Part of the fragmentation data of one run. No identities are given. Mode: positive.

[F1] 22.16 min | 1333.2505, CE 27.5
131.9726, 270; 155.8123, 252; 161.1329, 268; 191.8611, 279; 353.0458, 264; 369.3521, 999; 370.7720, 271; 383.3680, 305; 680.6368, 458; 750.7298, 301; 877.3801, 274; 1302.0632, 367

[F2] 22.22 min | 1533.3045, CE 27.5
113.1075, 508; 121.1021, 446; 136.9925, 425; 157.2897, 460; 226.1094, 498; 243.9191, 501; 316.3497, 473; 440.1241, 649; 499.4374, 551; 529.2878, 683; 601.5144, 571; 603.5274, 999; 605.5471, 551; 608.2408, 501; 805.2396, 583; 1075.2184, 725; 1410.6349, 603

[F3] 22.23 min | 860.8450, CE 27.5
83.0858, 230; 85.1012, 208; 91.9518, 999; 97.1017, 197

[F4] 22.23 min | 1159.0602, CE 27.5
83.0857, 379; 91.9485, 861; 91.9545, 691; 95.0860, 877; 97.1014, 473; 132.0959, 450; 179.0982, 425; 182.9588, 377; 379.4099, 453; 577.5204, 999; 713.2050, 420; 715.1735, 408; 783.0749, 458; 856.4360, 451; 880.9235, 510; 919.8567, 484; 970.1866, 470

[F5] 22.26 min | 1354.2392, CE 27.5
98.1222, 117; 146.1100, 118; 285.0847, 123; 333.2773, 446; 357.3452, 146; 701.6197, 999; 833.8860, 156; 1074.0078, 122; 1147.0826, 145

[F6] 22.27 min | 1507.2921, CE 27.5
105.3481, 690; 109.1025, 999; 124.4905, 748; 135.1182, 657; 231.2439, 626; 241.7977, 723; 313.2820, 736; 482.9093, 712; 520.5382, 825; 558.4617, 770; 603.5309, 761; 604.5396, 859; 943.8729, 737; 1402.4829, 790

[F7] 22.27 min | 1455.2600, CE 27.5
224.7695, 773; 230.2206, 825; 289.7373, 852; 309.2959, 789; 374.1726, 859; 429.2942, 766; 551.5037, 999; 883.4580, 967; 962.0396, 779; 1027.9956, 788

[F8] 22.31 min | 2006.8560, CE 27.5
152.1893, 160; 333.2797, 309; 453.6392, 238; 514.6066, 224; 701.6223, 999; 922.6740, 237; 1037.8240, 258

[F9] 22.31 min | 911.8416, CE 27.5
91.9494, 421; 91.9557, 145; 156.9045, 95; 386.9549, 118; 911.8441, 999

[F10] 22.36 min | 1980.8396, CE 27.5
149.5191, 15; 161.1320, 41; 190.5063, 16; 256.4161, 17; 307.2612, 515; 308.2661, 38; 369.3530, 225; 370.3567, 58; 406.8181, 21; 673.5902, 32; 674.5934, 42; 675.6080, 999; 676.6124, 263; 716.6328, 100; 769.4561, 24

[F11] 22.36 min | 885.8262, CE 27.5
91.9496, 999; 93.0373, 248; 245.8299, 184; 303.7917, 202; 345.8770, 183; 374.4300, 241; 425.4970, 209; 529.5538, 200; 620.3563, 198

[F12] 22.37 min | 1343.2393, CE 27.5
232.8169, 408; 369.3539, 999; 389.4731, 390; 450.5278, 391

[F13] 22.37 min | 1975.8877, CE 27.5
137.1326, 13; 147.1172, 106; 149.1327, 47; 161.1331, 135; 163.1483, 12; 165.1643, 23; 175.1481, 56; 179.1797, 19; 184.8758, 11; 189.1646, 33; 193.1954, 15; 203.1799, 42; 207.4184, 11; 215.1795, 34; 216.3577, 11; 219.2116, 15; 229.1955, 25; 233.2271, 37; 243.2117, 47; 247.2421, 28; 257.2271, 38; 259.2438, 42; 261.4441, 11; 273.2580, 22; 278.9964, 13; 287.2737, 23; 299.2820, 12; 369.3525, 999; 370.3567, 173; 373.6861, 12; 415.9848, 12; 671.5780, 44; 792.9667, 15; 1315.7080, 16

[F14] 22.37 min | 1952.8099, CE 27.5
134.6236, 394; 144.8020, 367; 214.7386, 439; 473.6427, 588; 675.6027, 999

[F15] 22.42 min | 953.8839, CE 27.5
69.8958, 109; 71.0859, 109; 85.1017, 132; 91.9498, 166; 97.1014, 141; 117.0777, 117; 134.8969, 118; 204.0623, 125; 570.1370, 140; 712.9307, 162; 887.1708, 134; 953.8788, 999

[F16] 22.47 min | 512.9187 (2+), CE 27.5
84.0142, 463; 91.9489, 837; 91.9537, 999; 107.8262, 506; 240.9690, 565; 362.6568, 518; 411.4980, 675; 796.2631, 541; 905.8597, 499; 907.9618, 668

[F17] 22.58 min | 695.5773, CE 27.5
91.9510, 981; 102.0688, 203; 242.7523, 269; 327.2300, 999; 404.3633, 208; 695.5731, 664

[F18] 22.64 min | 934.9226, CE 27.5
71.0858, 501; 91.9531, 999; 139.1780, 306; 150.0915, 297; 150.1788, 406; 278.7047, 372; 685.1000, 362

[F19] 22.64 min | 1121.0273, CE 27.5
83.0858, 176; 91.9512, 999; 169.8870, 205; 390.1138, 211; 417.9081, 201; 521.1910, 200; 526.9521, 197

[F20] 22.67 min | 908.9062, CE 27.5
63.0762, 273; 71.0858, 608; 85.1013, 497; 91.9487, 999; 91.9550, 637; 163.1118, 296; 246.8797, 308; 301.9893, 349; 592.6473, 359; 595.9363, 289; 756.1460, 345

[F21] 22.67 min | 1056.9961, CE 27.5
81.0702, 478; 83.0859, 306; 91.9495, 930; 95.0856, 439; 103.1035, 287; 109.1017, 461; 226.9531, 699; 227.2700, 260; 240.9670, 292; 295.7875, 300; 575.3025, 274; 575.4999, 423; 748.5325, 304; 759.7216, 999

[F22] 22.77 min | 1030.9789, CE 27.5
81.0701, 293; 91.9498, 999; 141.0564, 269; 215.0178, 316; 308.0659, 305; 733.7038, 318

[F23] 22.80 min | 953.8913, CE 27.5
91.9500, 192; 105.9879, 43; 341.8542, 44; 403.7960, 42; 412.7413, 47; 445.4098, 39; 953.8926, 999

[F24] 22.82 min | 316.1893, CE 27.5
74.0912, 27; 80.0609, 28; 91.9507, 186; 91.9667, 29; 134.0647, 28; 169.9935, 31; 256.2653, 56; 260.1267, 51; 316.1892, 999

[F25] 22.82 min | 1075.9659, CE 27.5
91.9512, 128; 165.0298, 113; 194.1992, 114; 612.5491, 125; 756.1876, 143; 818.8495, 120; 1075.9641, 999

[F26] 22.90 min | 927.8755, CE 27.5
91.9472, 146; 91.9533, 434; 95.0861, 115; 106.0014, 106; 139.8444, 121; 262.2875, 136; 534.7427, 134; 597.3580, 125; 645.2779, 128; 927.8807, 999

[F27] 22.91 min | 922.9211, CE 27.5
71.0856, 617; 81.0702, 496; 85.1017, 776; 91.9500, 999; 91.9556, 372; 95.0860, 316; 201.1643, 336; 231.0981, 329; 369.1378, 295; 519.4813, 373; 528.4164, 410

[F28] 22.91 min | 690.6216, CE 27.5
72.9162, 513; 91.9485, 999; 91.9543, 931; 123.0099, 511; 187.1973, 551; 238.2232, 489; 245.2891, 491; 278.2689, 496; 381.8615, 521; 636.1034, 611

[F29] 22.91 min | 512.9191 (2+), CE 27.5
91.9485, 811; 91.9537, 999; 117.5474, 468; 130.7985, 455; 212.0497, 588; 243.8109, 644; 325.5061, 573; 377.4047, 538; 395.8103, 494; 419.1820, 492; 506.2277, 555; 660.3151, 618

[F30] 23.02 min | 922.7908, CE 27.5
81.0702, 387; 91.9484, 555; 91.9545, 999; 95.0859, 542; 129.0548, 302; 150.9129, 272; 192.0904, 312; 195.1169, 391; 264.2243, 355; 577.5130, 385; 601.5148, 396; 631.8436, 380; 915.5074, 349

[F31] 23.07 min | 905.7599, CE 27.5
91.9502, 335; 95.0860, 220; 113.1084, 160; 142.0323, 172; 153.1285, 185; 234.8585, 180; 333.6993, 198; 443.3126, 186; 623.4994, 274; 662.9788, 199; 905.7581, 999

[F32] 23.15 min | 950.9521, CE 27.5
71.0861, 999; 85.1018, 928; 91.9483, 564; 91.9542, 765; 133.9751, 281; 190.0034, 299; 195.0459, 280; 294.2778, 334; 699.1620, 345; 886.2900, 364

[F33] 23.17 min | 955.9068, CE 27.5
91.9537, 144; 152.9155, 108; 189.8049, 91; 196.8562, 82; 764.2436, 96; 774.2055, 111; 955.9088, 999

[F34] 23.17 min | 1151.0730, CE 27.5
91.9532, 999; 95.0863, 298; 242.9343, 260; 599.5123, 550; 853.7912, 451; 891.8908, 325; 1071.5408, 340; 1119.5071, 260

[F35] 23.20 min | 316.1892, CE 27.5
57.9215, 25; 91.9531, 83; 245.9752, 30; 256.2643, 46; 260.1274, 32; 316.1892, 999

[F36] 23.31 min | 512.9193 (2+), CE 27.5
73.4518, 427; 91.9479, 617; 91.9532, 999; 124.3272, 401; 125.6866, 511; 132.2368, 524; 180.3230, 460; 195.3826, 513; 202.1712, 486; 204.6131, 481; 223.6323, 440; 227.2370, 433; 303.4350, 494; 304.9898, 551; 351.2603, 498; 420.9562, 483

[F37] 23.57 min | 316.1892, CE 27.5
91.9530, 39; 93.9129, 23; 167.2010, 27; 256.2647, 32; 260.1253, 48; 316.1891, 999

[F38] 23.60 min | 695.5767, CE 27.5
91.9499, 999; 151.0413, 295; 279.1438, 356; 327.2296, 976; 347.1071, 364; 695.5675, 427

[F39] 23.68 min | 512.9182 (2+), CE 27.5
79.3106, 321; 91.9522, 999; 198.0275, 371; 390.0667, 462; 423.9896, 506

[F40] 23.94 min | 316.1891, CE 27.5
88.9852, 24; 91.9515, 48; 256.2632, 39; 260.1257, 47; 316.1889, 999

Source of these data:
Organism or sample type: Mus musculus
Instrument: Thermo Q Exactive Orbitrap
This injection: medium: control diet; material: blood plasma; treatment: vehicle; chromatography: Reversed phase; Thermo Acclaim C30 (150 x 2.1mm,3um); sample source: Plasma; diet: ctrl
Project: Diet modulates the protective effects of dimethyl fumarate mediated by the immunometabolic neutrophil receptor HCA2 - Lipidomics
